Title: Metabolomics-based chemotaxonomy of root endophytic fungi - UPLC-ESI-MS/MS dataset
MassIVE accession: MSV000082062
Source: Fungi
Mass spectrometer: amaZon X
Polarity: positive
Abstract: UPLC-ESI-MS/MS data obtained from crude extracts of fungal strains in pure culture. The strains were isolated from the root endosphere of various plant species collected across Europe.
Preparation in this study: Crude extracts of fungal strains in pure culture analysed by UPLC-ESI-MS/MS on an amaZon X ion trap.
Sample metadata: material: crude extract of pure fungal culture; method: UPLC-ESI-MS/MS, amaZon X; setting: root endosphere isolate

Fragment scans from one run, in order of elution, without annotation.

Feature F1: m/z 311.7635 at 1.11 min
[(155.9422,6.3); (160.9457,7.9); (199.9328,8.6); (223.1013,6.9); (239.9539,5.2); (247.0490,29.7); (248.0827,6.7); (256.9298,13.7); (266.9310,8.1); (275.0255,100.0); (275.3055,5.5); (276.0143,9.6); (276.8070,5.8); (292.1643,8.2); (293.0138,93.8); (293.3484,6.4); (294.0457,28.9); (295.1447,5.6)]

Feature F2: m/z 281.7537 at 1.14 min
[(107.0769,6.0); (121.1133,5.9); (125.1193,4.9); (135.1137,9.7); (137.0672,4.3); (149.1358,11.6); (153.0081,11.9); (163.1560,5.3); (165.1157,5.2); (177.1832,4.5); (180.0339,100.0); (181.0214,7.9); (182.0233,15.9); (247.2066,50.4); (248.1326,4.8); (262.1638,9.3); (263.2455,17.9); (265.1873,49.5)]

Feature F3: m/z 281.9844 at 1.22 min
[(121.0714,9.5); (123.0962,10.5); (125.1021,11.4); (135.1480,21.4); (149.0946,15.0); (151.0921,9.4); (153.0570,22.2); (163.1313,15.3); (177.1690,16.0); (179.9843,94.2); (180.9984,18.5); (182.1139,13.8); (184.1613,10.7); (191.0676,13.1); (247.1503,100.0); (262.1373,9.1); (263.1220,28.3); (265.2028,63.4)]

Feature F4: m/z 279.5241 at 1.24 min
[(123.0533,9.4); (135.0828,7.2); (137.0960,7.0); (148.0190,9.0); (149.1248,11.6); (150.0698,8.8); (153.0014,10.2); (167.1255,7.8); (173.0798,9.0); (173.9538,6.5); (176.8727,8.6); (179.9912,100.0); (182.0517,10.2); (208.0421,20.0); (209.0732,16.1); (243.0231,9.0); (245.1073,7.3); (261.0185,10.3)]

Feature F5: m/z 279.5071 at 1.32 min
[(121.1091,12.4); (131.0698,6.8); (133.0301,6.7); (148.9882,10.1); (153.0581,27.1); (162.0542,6.9); (177.1335,9.5); (180.0362,100.0); (182.0074,9.9); (191.0813,8.2); (204.9238,7.6); (208.1007,18.6); (209.0435,10.0); (215.0984,6.7); (243.1899,7.5); (261.0887,12.5); (262.0777,14.8); (263.2194,7.8)]

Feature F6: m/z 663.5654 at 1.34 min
[(336.1624,7.5); (495.1824,22.4); (496.2122,25.6); (551.2321,100.0); (552.2372,33.6); (553.1819,3.0); (606.8287,3.5); (607.2911,97.7); (607.7381,3.1); (608.2883,24.8); (645.9171,5.2)]

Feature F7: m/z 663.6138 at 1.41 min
[(495.2296,25.7); (496.1780,20.3); (497.3151,6.8); (551.2506,60.0); (552.2813,42.8); (553.0894,3.2); (553.2626,4.0); (607.2831,100.0); (608.3107,19.3); (645.9688,3.4); (661.9600,3.1)]

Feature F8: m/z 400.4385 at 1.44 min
[(115.0602,6.2); (121.0531,11.0); (147.0855,100.0); (164.0691,23.3); (226.1156,6.6); (243.9728,12.9); (256.2621,7.8); (300.1087,25.0); (308.9594,6.4); (310.0740,7.7); (328.2425,6.0); (335.0869,10.7); (352.9128,6.5); (358.9905,7.1); (365.1270,6.5); (368.0805,6.0); (381.0498,11.2); (383.1323,19.6)]

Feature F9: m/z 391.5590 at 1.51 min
[(112.8870,5.0); (149.0231,100.0); (150.0258,7.9); (166.9770,30.7); (182.1397,7.0); (199.0685,5.3); (209.0049,5.5); (267.1075,4.2); (268.1407,23.1); (269.0978,6.2); (278.2106,4.5); (279.0380,29.1); (279.9619,4.1); (335.2635,4.9); (372.3098,8.5); (374.0574,5.2); (387.9281,5.0); (390.0204,4.7)]

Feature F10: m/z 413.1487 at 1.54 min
[(173.1469,14.3); (187.1155,13.4); (189.0163,12.4); (191.1779,14.0); (269.0079,22.5); (285.1126,20.1); (301.0718,100.0); (302.0096,22.6); (314.2347,22.4); (341.3362,13.1); (354.2064,16.8); (355.2263,21.5); (367.9743,14.6); (370.9743,18.3); (377.2731,40.8); (393.2990,30.6); (394.2097,20.2); (396.1077,12.3)]

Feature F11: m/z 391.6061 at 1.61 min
[(120.9436,6.5); (148.9693,100.0); (150.0118,10.2); (166.9988,26.8); (182.0353,7.0); (253.1060,6.2); (260.2367,7.8); (260.8549,6.0); (268.1415,15.0); (279.0176,43.5); (279.9810,5.5); (330.9140,7.5); (335.0807,4.0); (372.3542,4.0); (373.1875,5.7); (374.2816,9.8); (375.1935,4.5); (387.8084,4.6)]

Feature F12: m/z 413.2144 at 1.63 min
[(132.0865,23.6); (170.9509,28.9); (188.9660,22.4); (229.0120,16.1); (231.2317,23.0); (283.2293,16.8); (296.9575,18.7); (300.0536,17.6); (300.9932,100.0); (301.2032,26.7); (302.0640,34.3); (368.1183,31.6); (369.1527,22.9); (377.1737,54.9); (386.7170,15.8); (393.0770,24.8); (394.0794,23.9); (395.1155,38.3)]

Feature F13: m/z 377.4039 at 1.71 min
[(141.0817,15.5); (157.0657,87.0); (159.0698,83.2); (171.0468,23.7); (185.0277,19.2); (195.0941,38.4); (197.1302,27.0); (211.1205,20.2); (226.1241,15.3); (250.1353,29.2); (251.1738,100.0); (252.1663,19.7); (252.9895,30.0); (296.1792,18.5); (297.3080,20.9); (307.0739,18.2); (359.1788,18.7); (361.0285,23.1)]

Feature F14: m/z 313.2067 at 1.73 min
[(103.1251,35.1); (123.0793,66.1); (124.9593,33.7); (133.1765,39.7); (165.0935,25.1); (199.9191,72.1); (211.8718,44.4); (216.0222,24.4); (219.2093,35.6); (239.1362,35.1); (256.0011,100.0); (293.1558,57.0); (294.0418,24.8); (295.1171,24.2); (296.2675,54.7); (296.8478,25.4); (297.2148,51.0); (300.3036,29.7)]

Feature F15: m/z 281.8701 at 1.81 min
[(107.1292,10.2); (121.1403,7.0); (125.1463,12.1); (135.0485,9.8); (149.1098,12.8); (153.0278,7.1); (163.1071,13.1); (164.9557,9.3); (170.1051,6.2); (180.0081,100.0); (181.0820,27.7); (182.1056,15.4); (191.1916,10.2); (230.0091,6.3); (245.0377,7.1); (247.1772,77.6); (263.2029,22.5); (265.2395,45.6)]

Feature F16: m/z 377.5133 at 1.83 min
[(157.0300,34.1); (159.0523,48.0); (171.1223,76.8); (172.0820,19.8); (197.0522,39.1); (205.1996,18.8); (211.0583,17.0); (223.1301,22.0); (237.1108,18.0); (249.1727,23.6); (251.1433,100.0); (252.0136,22.6); (253.1541,28.4); (297.1156,16.4); (307.2822,18.7); (341.0144,19.4); (354.3735,31.3); (359.1845,24.9)]

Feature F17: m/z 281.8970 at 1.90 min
[(109.1095,14.3); (111.1511,6.7); (114.1184,10.6); (122.1378,9.4); (123.1295,12.9); (138.9578,6.3); (149.0397,13.5); (153.0496,10.8); (163.1667,12.8); (177.1751,13.1); (180.0485,100.0); (181.0322,18.6); (182.0120,7.2); (219.2055,6.5); (245.1873,28.0); (247.2151,79.3); (263.1860,28.8); (265.1904,45.1)]

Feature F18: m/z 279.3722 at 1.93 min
[(120.0348,15.8); (131.1031,12.9); (135.0446,12.0); (149.0947,26.7); (163.0529,12.5); (167.0715,21.2); (177.1164,27.1); (180.0217,100.0); (186.9771,13.1); (191.1655,16.6); (208.0671,55.3); (235.0844,13.8); (245.0667,17.0); (257.9606,33.3); (258.8200,14.0); (261.0883,14.0); (263.1411,23.4); (268.1158,12.2)]

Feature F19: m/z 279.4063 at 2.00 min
[(109.1020,10.4); (136.9052,7.0); (148.9356,28.9); (150.0720,8.4); (152.9259,10.4); (163.1418,13.1); (166.9912,8.9); (169.1889,13.3); (177.0252,13.6); (180.0352,100.0); (181.9576,9.4); (205.1968,7.5); (208.0404,15.0); (247.0228,8.9); (249.0269,7.5); (261.0947,8.1); (262.1349,7.8); (277.2355,7.0)]

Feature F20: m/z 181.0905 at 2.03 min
[(119.9594,50.6); (123.1152,42.0); (149.0530,52.3); (151.0191,53.3); (152.9908,56.9); (155.8325,20.8); (157.9891,17.4); (162.1734,9.2); (163.0846,100.0)]

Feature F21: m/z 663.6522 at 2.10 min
[(336.0778,8.8); (439.1062,5.5); (495.1327,26.2); (496.1634,15.3); (497.3252,7.2); (549.2151,6.5); (551.2173,99.8); (552.2373,74.0); (553.2449,11.9); (599.6164,5.8); (601.1140,6.1); (607.2469,100.0); (607.4166,21.3); (608.2778,39.9); (614.8112,7.1); (621.5534,8.2); (625.8462,5.5); (661.8129,5.5)]

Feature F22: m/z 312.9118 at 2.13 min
[(109.1163,46.8); (133.0835,33.2); (149.1178,60.4); (161.0843,25.0); (194.1486,22.9); (199.9775,76.2); (226.9281,31.7); (239.1373,32.7); (255.9970,100.0); (263.9906,23.9); (266.0101,37.5); (275.1264,25.0); (275.7964,48.0); (276.1127,23.7); (292.9730,27.0); (293.1987,48.5); (295.1180,40.0); (295.9055,25.6)]

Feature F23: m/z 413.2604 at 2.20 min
[(188.9378,35.5); (254.2847,29.7); (259.1743,20.6); (271.2092,15.3); (284.1770,20.6); (284.9907,14.2); (300.7724,19.2); (301.1006,100.0); (302.1007,17.9); (313.0037,23.4); (353.9593,20.8); (355.3969,20.5); (356.0340,23.7); (368.1701,23.1); (393.2417,17.4); (394.1819,25.2); (396.1296,33.8); (411.7419,14.1)]

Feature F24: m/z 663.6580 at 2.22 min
[(406.0127,4.9); (413.1513,3.7); (495.2137,26.4); (496.2135,17.5); (497.2365,5.1); (550.4371,3.2); (551.2382,75.9); (551.6685,5.4); (552.2045,37.3); (553.2480,8.7); (607.2745,100.0); (607.5296,4.8); (608.2350,25.5); (617.1501,3.6); (617.8016,5.0); (644.7387,6.0); (645.7178,6.8); (649.8970,3.4)]

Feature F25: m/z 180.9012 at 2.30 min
[(103.1426,59.8); (137.9588,20.7); (148.0214,100.0); (161.0831,87.0); (165.0532,40.2)]

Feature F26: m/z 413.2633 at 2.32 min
[(188.9019,16.2); (254.1642,34.9); (256.1566,19.7); (284.0249,38.3); (296.0598,17.2); (301.1083,95.0); (348.9684,25.7); (366.0365,53.2); (367.0485,16.5); (368.0447,100.0); (369.9434,24.2); (377.2556,26.5); (386.3517,49.5); (387.1539,16.1); (387.6760,23.2); (387.9475,17.9); (393.7127,23.7); (395.2315,31.2)]

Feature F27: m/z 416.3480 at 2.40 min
[(256.2279,6.7); (277.9474,5.0); (286.0009,43.2); (287.0213,18.2); (297.0070,13.0); (298.0432,28.0); (299.0150,7.1); (370.0421,100.0); (371.0077,32.7); (387.2805,5.6); (388.0507,61.0); (388.4286,76.2); (388.9228,71.6); (389.1968,54.9); (389.8541,28.6); (390.2941,20.9); (390.9739,20.4); (391.3773,18.0)]

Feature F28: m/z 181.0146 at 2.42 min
[(140.1155,78.2); (151.0225,100.0); (160.9276,72.7); (163.0531,29.3); (170.0220,44.0)]

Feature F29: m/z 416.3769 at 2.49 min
[(278.8297,9.0); (285.9511,61.0); (287.0425,10.8); (297.9561,17.4); (304.2025,18.7); (315.2380,9.7); (370.0191,100.0); (371.0667,30.6); (372.1240,14.6); (387.9973,97.2); (388.2435,59.1); (388.9940,68.7); (389.2800,59.9); (389.9616,33.1); (390.3911,13.3); (390.7056,9.1); (398.3313,11.3); (399.0000,10.0)]

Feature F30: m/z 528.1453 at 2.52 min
[(208.1782,25.1); (229.9291,24.5); (247.9175,33.2); (285.9568,56.7); (369.7796,26.6); (369.9679,54.0); (370.1147,24.5); (388.1546,49.1); (388.4464,100.0); (389.1329,59.9); (390.3542,45.9); (419.8448,35.9); (426.1817,28.2); (464.1641,33.0); (473.9517,39.1); (501.5217,25.6); (509.8588,62.9); (512.0792,39.9)]

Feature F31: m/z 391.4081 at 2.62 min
[(113.0873,12.2); (121.0278,5.2); (148.9926,100.0); (150.0419,8.3); (166.9547,24.3); (171.9286,4.8); (182.0615,4.3); (259.9108,7.6); (268.2075,20.7); (278.3195,4.2); (279.0148,21.5); (280.0266,4.6); (323.1932,4.7); (329.8734,4.7); (371.0469,5.9); (372.2352,7.4); (373.1365,6.1); (387.9281,5.9)]

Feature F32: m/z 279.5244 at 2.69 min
[(109.0574,9.7); (120.0861,20.3); (121.0485,9.4); (135.1449,10.2); (148.9958,20.0); (152.9490,12.5); (161.0843,9.4); (163.0221,11.3); (165.0272,9.8); (167.0766,18.5); (177.1074,15.7); (179.9963,100.0); (201.0908,10.3); (208.0247,17.5); (209.0732,15.2); (245.0860,10.5); (259.9283,9.9); (261.1156,10.0)]

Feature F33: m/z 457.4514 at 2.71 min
[(222.0494,7.1); (319.3657,4.8); (328.1375,4.8); (338.0354,4.9); (344.1114,4.8); (366.2337,5.8); (377.8912,6.6); (394.8104,7.5); (394.9799,8.1); (395.9670,100.0); (396.9952,34.8); (398.0226,7.3); (410.0608,13.2); (411.9729,11.5); (418.0852,6.1); (437.9961,8.4); (439.0930,7.3); (440.0352,9.8)]

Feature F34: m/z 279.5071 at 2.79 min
[(108.9940,6.7); (119.0472,6.1); (149.0646,14.8); (153.0431,8.4); (163.0381,6.9); (173.0530,5.5); (176.9892,9.6); (179.9763,100.0); (181.1081,5.8); (205.0675,5.9); (208.0759,9.5); (209.0177,6.4); (243.1754,7.0); (245.1678,10.2); (259.9954,6.2); (260.8747,8.2); (262.0814,8.9); (263.2082,7.5)]

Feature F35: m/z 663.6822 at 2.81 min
[(449.8034,3.5); (495.1750,23.4); (496.2068,19.2); (535.1475,3.7); (549.1972,4.3); (551.1980,76.8); (551.7145,3.8); (552.2122,24.8); (553.2494,11.0); (590.1467,3.3); (603.2119,4.1); (607.3081,100.0); (607.5259,5.0); (607.9895,7.9); (608.3005,28.8); (608.7661,3.9); (630.8381,3.2); (645.7526,3.8)]

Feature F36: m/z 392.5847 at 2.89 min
[(113.1216,10.6); (121.0326,5.6); (149.0196,100.0); (149.9667,12.6); (166.9785,23.4); (169.2127,4.8); (225.1709,6.1); (248.1832,4.8); (260.0704,10.2); (267.0693,15.2); (268.1880,22.9); (278.0121,5.1); (279.0236,50.6); (334.9877,6.9); (335.2174,6.0); (374.2243,5.4); (375.0515,9.5); (376.2534,7.0)]

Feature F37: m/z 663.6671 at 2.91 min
[(331.8712,3.8); (495.1699,31.5); (496.2377,22.4); (497.2139,3.8); (535.9283,4.3); (549.2697,7.5); (550.0405,6.6); (551.2406,100.0); (552.2275,34.5); (553.2791,8.9); (576.6472,5.0); (599.9590,4.6); (607.2435,77.8); (607.4759,14.5); (608.2836,26.4); (640.2092,3.6); (644.7542,4.9); (646.8535,4.0)]

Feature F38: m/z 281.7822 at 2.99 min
[(107.0956,16.8); (109.0674,18.1); (111.0583,7.0); (121.0914,11.8); (123.1096,15.9); (149.1859,10.5); (153.0741,18.4); (163.0717,10.1); (180.0582,100.0); (180.9359,10.1); (182.0313,16.1); (205.2355,8.1); (209.0845,7.6); (245.1484,10.2); (247.1791,66.0); (249.0546,6.4); (263.2005,15.2); (265.2047,68.1)]

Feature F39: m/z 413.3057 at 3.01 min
[(170.8990,13.1); (177.0164,9.8); (188.9445,11.5); (193.0843,9.7); (225.1246,18.5); (255.1551,9.5); (287.2302,9.9); (301.0648,100.0); (302.0571,10.6); (341.3655,10.8); (369.2556,15.5); (370.1474,12.1); (387.1488,24.2); (387.6521,14.2); (394.1298,18.9); (394.3361,14.5); (395.3287,46.2); (397.1673,10.1)]

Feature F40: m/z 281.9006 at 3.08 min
[(109.0383,7.8); (111.0639,7.1); (123.1091,10.6); (135.1638,11.1); (149.0383,12.0); (152.9873,7.1); (163.0778,7.6); (165.0522,8.3); (177.0305,9.4); (180.0327,100.0); (181.0599,16.0); (182.0727,10.1); (245.1229,12.6); (247.1959,42.7); (248.1678,6.3); (252.0535,7.8); (263.1662,19.4); (265.2361,60.3)]

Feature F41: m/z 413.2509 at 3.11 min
[(170.9480,34.0); (188.9085,16.5); (214.0219,10.2); (270.9706,13.6); (301.0631,100.0); (315.2375,10.7); (335.8657,9.7); (351.9781,16.4); (368.0572,16.0); (369.0409,23.1); (377.2212,19.1); (378.1346,10.5); (379.9282,17.8); (384.2508,28.6); (391.7411,11.5); (393.7903,19.0); (397.1291,13.7); (410.8654,11.0)]

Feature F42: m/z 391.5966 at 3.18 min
[(147.0404,4.7); (148.9752,100.0); (149.9635,6.7); (166.9602,17.0); (211.1073,3.7); (260.2213,4.5); (260.8611,5.3); (267.0629,12.4); (268.0891,26.6); (268.3189,9.5); (278.8263,16.7); (279.0541,12.1); (291.1679,4.6); (321.2990,6.1); (372.7586,5.3); (373.1919,6.5); (374.1190,5.1); (375.2425,3.7)]

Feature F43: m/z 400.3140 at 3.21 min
[(145.0988,19.5); (147.0683,100.0); (148.1896,39.1); (164.0589,48.4); (219.1470,22.2); (300.1190,40.4); (311.6820,15.6); (339.6907,17.0); (353.1492,13.1); (365.3375,15.2); (368.1023,32.1); (370.1880,17.2); (380.4501,12.8); (381.7599,18.0); (382.1366,26.3); (383.1615,25.4); (385.9907,14.3); (398.2972,22.3)]

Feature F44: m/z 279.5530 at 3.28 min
[(105.0531,6.2); (121.0447,8.6); (122.9907,7.6); (149.0393,19.5); (167.0402,10.5); (168.0958,7.0); (177.0309,5.9); (180.0229,100.0); (181.0621,7.4); (181.9809,8.5); (207.9218,9.0); (208.1560,12.8); (209.0978,12.5); (219.0910,8.4); (224.1342,7.3); (255.9341,9.7); (260.0919,6.6); (262.0336,5.8)]

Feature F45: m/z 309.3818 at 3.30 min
[(166.9893,44.9); (176.9988,9.3); (199.0005,7.9); (207.0435,12.1); (214.8968,4.7); (216.9784,4.3); (237.9987,7.6); (245.0006,100.0); (245.9658,13.2); (249.0742,8.3); (262.9711,13.0); (272.9899,66.0); (273.9617,23.5); (282.1467,5.0); (288.7335,4.3); (290.0412,8.7); (290.9916,43.0); (292.0175,15.3)]

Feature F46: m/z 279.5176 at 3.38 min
[(121.0575,5.9); (145.1129,5.3); (149.0549,15.1); (153.0444,10.0); (156.9941,7.8); (173.0331,7.3); (176.0568,6.1); (177.1095,5.4); (180.0187,100.0); (181.0632,13.7); (182.0020,9.4); (201.2093,5.6); (205.1737,8.5); (208.0363,14.3); (234.1096,6.9); (261.0939,13.8); (261.9300,5.1); (263.3050,5.4)]

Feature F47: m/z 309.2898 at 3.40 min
[(149.0842,4.4); (166.9787,16.6); (192.0844,4.5); (245.0466,30.0); (246.0713,6.8); (262.9193,5.3); (263.1379,5.7); (264.1091,3.7); (273.0081,100.0); (274.0183,10.2); (290.9963,28.8); (292.0251,4.8)]

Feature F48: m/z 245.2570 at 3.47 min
[(120.0789,70.7); (130.8657,32.3); (152.9593,37.0); (162.9908,100.0); (175.1636,31.5); (176.9906,33.6); (185.2034,75.6); (186.1573,50.0); (187.0838,37.4); (197.0622,52.3); (199.1295,37.1); (200.9905,74.4); (215.1156,43.9); (216.1118,49.9); (217.1236,65.0); (226.1387,39.6); (228.1249,45.0); (228.8970,33.1)]

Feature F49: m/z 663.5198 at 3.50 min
[(414.0218,5.4); (449.3097,7.6); (493.5290,5.1); (495.2092,33.1); (496.1663,29.6); (497.2161,6.3); (529.7505,6.6); (551.2041,86.3); (552.1866,28.3); (553.3238,5.9); (607.2991,100.0); (608.2500,49.1); (608.4950,5.4); (615.6156,4.8); (617.6464,5.4); (624.6470,7.0); (626.9177,5.5); (644.3832,6.4)]

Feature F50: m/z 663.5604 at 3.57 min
[(456.9600,4.8); (491.8763,3.9); (492.8629,4.1); (495.2839,15.3); (496.2704,14.7); (497.1656,5.8); (551.2386,86.7); (551.7769,4.3); (552.1682,16.3); (552.3339,10.4); (553.3412,7.8); (597.7405,5.8); (607.2803,100.0); (608.2284,38.6); (615.8836,4.6); (618.7577,7.5); (628.8101,6.4); (645.1868,5.1)]

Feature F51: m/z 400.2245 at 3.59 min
[(147.0422,100.0); (148.0735,19.1); (163.8031,15.3); (251.0846,20.3); (256.3231,20.8); (259.1156,14.2); (293.8388,18.7); (300.1154,52.5); (315.8036,14.8); (321.1073,17.4); (330.2096,28.6); (335.0343,16.8); (348.0843,20.2); (367.0537,22.3); (369.1169,14.3); (381.0598,35.6); (383.2732,21.6); (384.2054,28.9)]

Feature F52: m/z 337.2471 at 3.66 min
[(113.0402,3.0); (166.9889,14.9); (223.0625,19.9); (231.0255,5.5); (243.0217,3.6); (251.0177,4.2); (258.9640,15.2); (259.9790,5.0); (268.9565,4.0); (273.0433,7.6); (286.9891,90.4); (287.9898,18.2); (301.0844,6.1); (304.9825,100.0); (305.9903,15.4); (319.0483,38.1); (320.0298,4.2)]

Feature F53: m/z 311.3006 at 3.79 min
[(166.9983,8.5); (247.0686,3.6); (256.9442,3.0); (275.0412,100.0); (276.0088,19.7); (292.9985,74.7); (293.9884,12.1)]

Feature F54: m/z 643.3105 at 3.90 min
[(295.8902,3.8); (332.1038,3.4); (333.0161,100.0); (334.0660,11.1); (520.0519,3.9); (536.9858,10.8); (537.9813,7.8); (554.9440,29.6); (555.9575,11.8); (607.0261,7.8); (608.0682,6.9); (624.1606,6.3); (624.9937,13.5); (626.0096,5.9)]

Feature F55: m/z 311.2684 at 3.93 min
[(145.0580,3.8); (167.0494,5.5); (177.0124,3.5); (256.0527,5.2); (273.9997,3.8); (275.0131,100.0); (276.0397,8.5); (293.0043,59.0); (294.0654,11.3)]

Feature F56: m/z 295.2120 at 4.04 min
[(109.0887,7.5); (150.9276,5.3); (167.0172,59.4); (209.0535,5.4); (228.9327,5.4); (230.1390,6.9); (247.0682,7.6); (247.9619,6.0); (250.9232,12.4); (253.2408,8.2); (257.0533,6.4); (259.0319,56.1); (259.9905,7.6); (275.0743,28.4); (276.0596,13.3); (277.0309,100.0); (278.0164,14.4); (282.9455,5.8)]

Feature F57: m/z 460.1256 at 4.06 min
[(252.9772,26.2); (295.2719,11.5); (374.9906,11.7); (381.0223,15.9); (397.9286,19.1); (400.1648,26.7); (411.1781,13.8); (415.1673,18.0); (424.0628,47.2); (425.0924,17.7); (430.1812,14.5); (431.0150,15.7); (436.1849,15.0); (440.9600,23.9); (441.1302,21.0); (442.0116,100.0); (443.0474,89.1); (444.0652,20.0)]

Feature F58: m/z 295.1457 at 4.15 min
[(166.9949,8.9); (231.0873,5.6); (241.0700,4.4); (259.0811,51.9); (260.0677,6.6); (277.0457,100.0); (278.0367,10.7)]

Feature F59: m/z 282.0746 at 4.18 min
[(111.0975,8.3); (121.0858,7.0); (135.1086,15.7); (149.1072,10.5); (153.0166,11.0); (163.1180,9.5); (167.0922,12.3); (177.1609,9.7); (180.0322,100.0); (180.9959,16.7); (182.0631,12.1); (191.1341,8.3); (208.9701,7.8); (211.0862,10.7); (247.1338,67.4); (263.2029,16.3); (264.1862,8.2); (265.2280,46.1)]

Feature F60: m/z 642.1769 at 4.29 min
[(492.0293,34.5); (502.9894,36.6); (509.9926,49.0); (518.9897,37.8); (523.9911,37.1); (539.0309,100.0); (549.9924,38.9); (552.0004,35.6); (554.9962,58.1); (567.9959,70.7); (570.0001,76.0); (570.9937,39.8); (578.0032,68.4); (579.9381,31.3); (605.9576,56.1); (607.0069,30.9); (623.9650,45.8); (624.9512,31.3)]

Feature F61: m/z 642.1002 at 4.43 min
[(214.1325,45.8); (402.9955,37.0); (527.2466,37.6); (553.9447,46.3); (554.8937,39.8); (576.8995,48.1); (577.7948,50.5); (579.8332,39.1); (594.4331,46.0); (595.8325,86.6); (605.0223,44.1); (605.2817,38.2); (606.0250,53.6); (609.9849,39.8); (614.1471,41.4); (623.0182,100.0); (623.8633,74.8); (624.9781,45.0)]

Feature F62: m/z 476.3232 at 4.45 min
[(260.9393,27.9); (283.1469,19.3); (315.0624,23.0); (316.0382,19.6); (411.9287,24.9); (413.1832,17.7); (415.1364,29.5); (417.1313,21.4); (418.9286,22.7); (429.0180,18.1); (434.1733,25.6); (436.9298,17.0); (442.0250,19.0); (444.0444,18.2); (457.0789,31.3); (458.1138,27.6); (459.1677,100.0); (460.1873,18.9)]

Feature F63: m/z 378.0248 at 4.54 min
[(171.9915,7.3); (191.0203,3.9); (208.0043,3.9); (215.9762,11.6); (218.0309,5.6); (234.9837,12.3); (236.1152,3.8); (248.0327,4.6); (277.9938,5.1); (290.0359,4.7); (302.9198,4.0); (305.0527,4.6); (320.9957,7.7); (321.9990,5.7); (332.0998,7.5); (334.0800,100.0); (335.0641,25.2); (347.0100,3.3)]

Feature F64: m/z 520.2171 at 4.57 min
[(185.0901,25.3); (295.9444,21.9); (352.0623,16.2); (357.1727,16.9); (359.0580,52.1); (363.6788,17.7); (368.0220,17.5); (376.9754,22.8); (379.0843,16.7); (404.3660,20.2); (406.9823,24.0); (437.0688,16.7); (457.9951,18.7); (485.8711,16.1); (501.1061,29.0); (502.0558,39.9); (503.1973,100.0); (504.0810,24.7)]

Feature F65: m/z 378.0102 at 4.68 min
[(159.1624,20.2); (197.1335,14.5); (237.0711,14.8); (251.1038,100.0); (253.1064,14.0); (264.0538,11.1); (278.8727,17.4); (288.0848,14.3); (292.0928,14.3); (302.9613,13.5); (313.0223,13.0); (332.0684,25.2); (335.0468,11.6); (347.2028,19.8); (349.0853,12.2); (358.0521,11.3); (359.0443,23.8); (361.0784,19.9)]

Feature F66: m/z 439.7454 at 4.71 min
[(288.9647,11.1); (291.0149,15.0); (297.1099,5.1); (306.9999,9.1); (316.9316,9.7); (318.9870,24.0); (320.0233,8.0); (325.0035,9.1); (334.9578,16.0); (337.0151,11.4); (353.0278,9.0); (370.9813,11.3); (377.9692,6.8); (380.9790,5.3); (394.9753,6.0); (420.9671,100.0); (421.9983,42.0); (422.9801,15.5)]

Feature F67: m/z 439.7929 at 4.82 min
[(289.0729,8.0); (290.9426,16.0); (301.0132,9.6); (316.9998,16.1); (318.9351,34.8); (324.1168,8.1); (324.9695,11.7); (334.9269,21.2); (336.9751,15.6); (353.0681,15.2); (353.9681,8.5); (362.9887,22.2); (393.0578,8.2); (394.9785,13.6); (420.1010,12.9); (420.9830,100.0); (421.9948,47.2); (423.0993,19.3)]

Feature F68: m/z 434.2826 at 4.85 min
[(158.9527,15.2); (375.1325,4.8); (380.9727,32.5); (381.9715,10.5); (387.0825,5.4); (398.0937,6.2); (399.0080,100.0); (399.9785,27.1); (400.3311,8.9); (401.8755,10.5); (403.0107,5.2); (409.9375,7.7); (410.3353,6.4); (412.0273,8.3); (414.9476,8.6); (416.0417,40.1); (416.3477,4.9); (417.0186,15.7)]

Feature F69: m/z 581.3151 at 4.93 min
[(245.0004,3.3); (261.0327,7.1); (289.0297,3.5); (415.1013,4.6); (431.1001,8.1); (545.0055,11.3); (546.0502,5.5); (563.0282,100.0); (564.0052,25.0)]

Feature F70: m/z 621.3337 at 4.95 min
[(312.9559,38.6); (314.0085,5.8); (329.0089,15.0); (331.0049,45.0); (332.0225,7.5); (346.9778,15.1); (397.0320,11.0); (400.9648,6.2); (519.0354,6.0); (557.9945,10.7); (558.9937,6.5); (574.8901,10.3); (575.9276,10.3); (586.0596,5.6); (601.8992,13.6); (603.0402,100.0); (604.0802,35.3); (604.9858,13.0)]

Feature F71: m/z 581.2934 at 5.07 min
[(245.0811,9.9); (258.9688,10.1); (261.0139,80.1); (262.9535,9.6); (343.0158,66.5); (357.9825,16.5); (420.0575,10.5); (431.0432,13.0); (467.0315,8.4); (468.9676,9.5); (496.9963,8.9); (536.9795,11.0); (545.0065,17.3); (545.9307,12.2); (552.1727,13.3); (561.9626,22.7); (563.0182,100.0); (563.9141,9.1)]

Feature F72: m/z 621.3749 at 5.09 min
[(299.0648,15.3); (299.9575,10.1); (301.1333,25.4); (303.0214,24.8); (342.9644,100.0); (344.0318,22.7); (385.0218,9.6); (490.0890,17.6); (507.0114,14.2); (537.0898,12.1); (537.9908,10.0); (556.9281,11.7); (558.9872,13.8); (577.5359,12.8); (597.3970,16.6); (603.0475,24.5); (604.0333,9.9); (605.1744,11.9)]

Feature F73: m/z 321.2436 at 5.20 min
[(112.9690,5.6); (151.0226,15.6); (191.1052,4.5); (207.0238,27.2); (226.9340,3.9); (228.8710,7.1); (242.9644,8.0); (257.0344,8.1); (259.1156,5.3); (270.2741,3.7); (270.9945,83.5); (272.0515,8.0); (288.9973,100.0); (290.1067,16.0); (303.0576,30.6); (304.1485,3.7)]

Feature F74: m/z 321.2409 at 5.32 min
[(112.9969,6.0); (151.0086,14.0); (167.0340,4.4); (207.0343,17.8); (215.0373,6.8); (226.9686,5.3); (243.0080,13.9); (251.0138,20.6); (271.0006,74.7); (272.0362,12.0); (275.0385,44.8); (276.0564,8.4); (289.0054,100.0); (290.0472,26.2); (301.0761,5.6); (302.1527,5.6); (303.0319,82.5); (303.9995,12.6)]
